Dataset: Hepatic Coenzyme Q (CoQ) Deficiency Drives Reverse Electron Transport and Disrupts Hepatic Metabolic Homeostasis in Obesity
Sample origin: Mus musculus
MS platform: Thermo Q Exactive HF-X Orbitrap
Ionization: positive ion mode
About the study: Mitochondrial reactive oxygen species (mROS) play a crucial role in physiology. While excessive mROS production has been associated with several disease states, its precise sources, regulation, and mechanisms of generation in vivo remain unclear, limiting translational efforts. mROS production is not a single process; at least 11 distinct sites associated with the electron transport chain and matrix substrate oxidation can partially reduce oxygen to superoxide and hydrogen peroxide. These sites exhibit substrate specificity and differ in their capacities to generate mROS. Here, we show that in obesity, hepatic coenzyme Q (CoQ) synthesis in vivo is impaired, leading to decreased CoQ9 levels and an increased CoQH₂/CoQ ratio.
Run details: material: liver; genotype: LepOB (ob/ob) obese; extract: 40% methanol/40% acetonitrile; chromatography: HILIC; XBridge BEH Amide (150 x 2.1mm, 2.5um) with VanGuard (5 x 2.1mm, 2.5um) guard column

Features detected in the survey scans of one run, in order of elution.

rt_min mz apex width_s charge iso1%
17.03 115.089 1.9e4 172 - -
17.03 199.987 1.7e4 39 - -
17.05 206.090 3.7e4 175 - -
17.05 241.006 2.6e4 156 - -
17.08 96.081 2.8e4 391 - -
17.13 193.144 1.7e4 158 - -
17.13 203.053 1.5e4 29 - -
17.15 175.144 4.1e4 39 - -
17.15 114.069 1.6e4 39 - -
17.20 136.950 1.6e4 111 - -
17.20 229.236 1.5e4 163 - -
17.25 225.110 2.2e4 205 - -
17.27 257.100 1.7e4 151 - -
17.27 188.092 1.6e4 186 - -
17.29 131.086 4.9e4 277 - -
17.29 170.118 1.6e4 326 - -
17.39 128.107 5.5e4 609 - -
17.39 114.114 1.9e4 116 - -
17.44 327.008 2.5e4 171 - -
17.49 195.100 1.8e4 155 - -
17.49 168.063 1.6e4 144 - -
17.51 211.094 2.3e4 118 - -
17.55 286.968 1.6e4 106 - -
17.58 113.060 2.3e4 199 - -
17.60 113.071 1.6e4 168 - -
17.63 150.027 7.4e4 335 - -
17.65 163.076 5.3e4 280 - -
17.65 352.909 3.9e4 113 - -
17.65 157.123 2.4e4 154 - -
17.67 229.050 1.4e5 158 - -
17.67 274.932 7.0e4 118 - -
17.67 239.128 2.0e4 152 - -
17.67 200.201 1.6e4 71 - -
17.70 91.055 9.7e4 144 - -
17.70 101.116 3.6e4 520 - -
17.70 226.081 3.6e4 209 - -
17.70 274.894 2.6e4 163 - -
17.70 353.266 1.9e4 20 - -
17.70 394.956 1.9e4 122 - -
17.70 233.175 1.7e4 148 - -
17.70 318.976 1.7e4 127 - -
17.73 313.143 1.5e5 149 1 22
17.73 171.138 5.9e4 152 - -
17.73 247.227 4.4e4 149 - -
17.73 420.332 3.5e4 62 - -
17.73 276.196 3.0e4 161 - -
17.73 207.159 2.5e4 287 - -
17.73 114.069 1.8e4 19 - -
17.73 277.201 1.5e4 127 - -
17.75 381.298 1.9e5 13 1 22
17.75 316.979 1.5e5 141 - -
17.75 228.196 2.8e4 29 - -
17.75 199.170 2.7e4 152 - -
17.75 302.144 2.7e4 153 - -
17.75 316.905 2.3e4 142 - -
17.77 317.978 2.3e4 120 - -
17.77 294.923 2.1e4 145 - -
17.79 151.123 1.8e5 292 1 10
17.79 149.060 5.6e4 152 - -
17.79 388.342 2.6e4 13 - -
17.79 287.222 1.5e4 144 - -
17.82 413.266 1.8e5 13 1 23
17.82 393.298 1.5e5 13 1 22
17.82 335.125 6.2e4 98 1 23
17.82 338.342 4.1e4 10 - -
17.82 226.180 1.5e4 175 - -
17.82 121.029 1.5e4 155 - -
17.82 259.191 1.5e4 13 - -
17.84 419.316 4.4e4 12 - -
17.84 441.298 4.1e4 10 1 28
17.84 261.077 4.1e4 190 - -
17.84 138.111 2.7e4 158 - -
17.84 150.128 1.7e4 178 - -
17.87 301.141 1.4e5 148 - -
17.87 136.074 8.1e4 142 - -
17.87 316.188 3.0e4 85 - -
17.87 255.157 2.3e4 33 - -
17.87 232.170 1.5e4 289 - -
17.87 344.114 1.5e4 95 - -
17.89 188.958 1.6e4 56 - -
17.89 114.070 1.5e4 39 - -
17.91 261.110 2.6e4 77 - -
17.91 156.138 2.5e4 128 - -
17.94 358.368 1.7e5 15 1 28
17.94 147.931 3.3e4 116 - -
17.94 315.087 2.0e4 88 - -
17.96 221.090 1.9e4 281 - -
18.01 142.123 5.2e4 147 - -
18.01 233.201 2.8e4 28 - -
18.01 157.084 2.5e4 69 - -
18.06 170.154 1.5e4 29 - -
18.11 219.186 2.2e4 36 - -
18.13 120.081 1.4e5 82 1 10
18.13 191.154 7.9e4 138 - -
18.13 134.097 2.4e4 175 - -
18.13 218.937 1.5e4 93 - -
18.21 205.170 4.9e4 48 - -
18.21 278.903 3.3e4 90 - -
18.21 264.955 1.7e4 100 - -
18.23 256.300 1.5e5 24 1 18
18.25 165.139 6.4e4 89 - -
18.25 251.056 1.9e4 77 - -
18.32 177.139 1.5e5 179 - -
18.38 619.528 2.5e4 23 1 47
18.45 242.973 3.7e4 97 - -
18.45 148.112 1.5e4 62 - -
18.47 194.079 3.1e4 89 - -
18.47 382.877 1.9e4 69 - -
18.59 647.559 5.0e4 29 1 41
18.64 302.940 1.7e4 59 - -
18.66 400.887 1.6e4 80 - -
18.69 304.899 2.1e4 100 - -
18.71 178.142 1.9e4 170 - -
18.88 265.116 4.5e4 173 - -
18.88 145.014 2.2e4 27 - -
18.88 221.111 1.7e4 179 - -
18.90 322.910 2.3e4 91 - -
18.90 122.970 1.5e4 78 - -
18.92 122.097 3.0e4 207 - -
18.95 210.899 1.4e5 84 - -
18.95 240.056 9.1e4 111 1 14
18.95 195.073 1.8e4 54 - -
18.97 189.010 3.3e4 67 - -
18.99 256.070 9.9e4 111 - -
18.99 326.844 7.5e4 60 - -
18.99 227.035 7.1e4 65 1 13
18.99 278.938 6.4e4 68 1 12
18.99 343.004 6.1e4 63 - -
18.99 164.991 2.5e4 94 - -
18.99 144.950 2.3e4 33 - -
18.99 330.986 2.1e4 69 - -
18.99 239.081 1.7e4 44 - -
18.99 234.912 1.6e4 49 - -
19.02 255.075 2.8e4 105 - -
19.04 345.002 4.8e4 74 - -
19.06 192.888 5.9e4 75 - -
19.06 236.916 5.8e4 60 - -
19.06 187.012 5.7e4 101 - -
19.06 265.887 4.3e4 45 - -
19.06 267.885 3.9e4 37 - -
19.06 328.988 2.6e4 70 - -
19.09 145.979 4.8e4 53 - -
19.11 195.174 1.6e4 15 - -
19.13 212.897 1.2e5 78 - -
19.13 162.993 5.6e4 95 - -
19.13 275.945 2.8e4 62 - -
19.13 239.216 1.6e4 116 - -
19.13 157.170 1.6e4 62 - -
19.15 324.846 1.6e5 62 1 7
19.15 322.848 1.2e5 62 - -
19.15 175.123 5.7e4 141 - -
19.15 194.886 5.0e4 72 - -
19.15 214.895 2.9e4 66 - -
19.15 154.947 2.7e4 119 - -
19.15 295.098 2.7e4 69 - -
19.15 363.874 2.2e4 59 - -
19.15 171.993 2.2e4 57 - -
19.15 236.910 1.5e4 57 - -
19.18 133.960 6.0e4 52 - -
19.18 129.052 4.4e4 152 - -
19.18 365.872 3.0e4 56 - -
19.18 222.893 2.8e4 49 - -
19.18 197.130 2.2e4 85 - -
19.18 140.107 1.5e4 297 - -
19.20 220.895 3.1e4 46 - -
19.20 104.959 2.2e4 44 - -
19.20 144.951 2.0e4 19 - -
19.20 195.074 1.6e4 26 - -
19.23 240.181 4.2e4 98 - -
19.23 413.778 1.6e4 55 - -
19.25 181.033 1.2e5 37 - -
19.25 701.631 2.6e4 137 - -
19.25 145.014 2.2e4 30 - -
19.25 354.820 1.5e4 40 - -
19.28 152.949 6.1e4 115 - -
19.28 168.946 4.0e4 213 - -
19.28 356.818 2.0e4 40 - -
19.33 700.628 5.7e4 124 - -
19.35 705.583 6.2e4 103 1 46
19.35 213.153 2.1e4 115 - -
19.35 148.095 1.7e4 149 - -
19.42 147.931 3.5e4 24 - -
19.42 195.172 1.8e4 76 - -
19.45 111.922 1.7e4 75 - -
19.50 149.931 3.2e4 25 - -
19.52 274.910 2.0e4 97 - -
19.52 211.181 1.5e4 205 - -
19.70 241.032 2.0e4 121 - -
19.73 294.228 1.5e4 90 - -
19.78 133.076 1.7e4 301 - -
20.01 218.016 1.7e4 68 - -
20.04 239.997 2.0e4 122 - -
20.17 192.138 2.3e4 34 - -
20.20 264.943 1.7e4 112 - -
20.31 196.181 5.9e4 32 1 13
20.37 742.657 2.1e4 167 - -
20.42 238.964 1.6e4 125 - -
20.76 101.108 2.2e4 48 - -
20.76 308.886 1.6e4 90 - -
20.88 158.154 5.8e4 281 - -
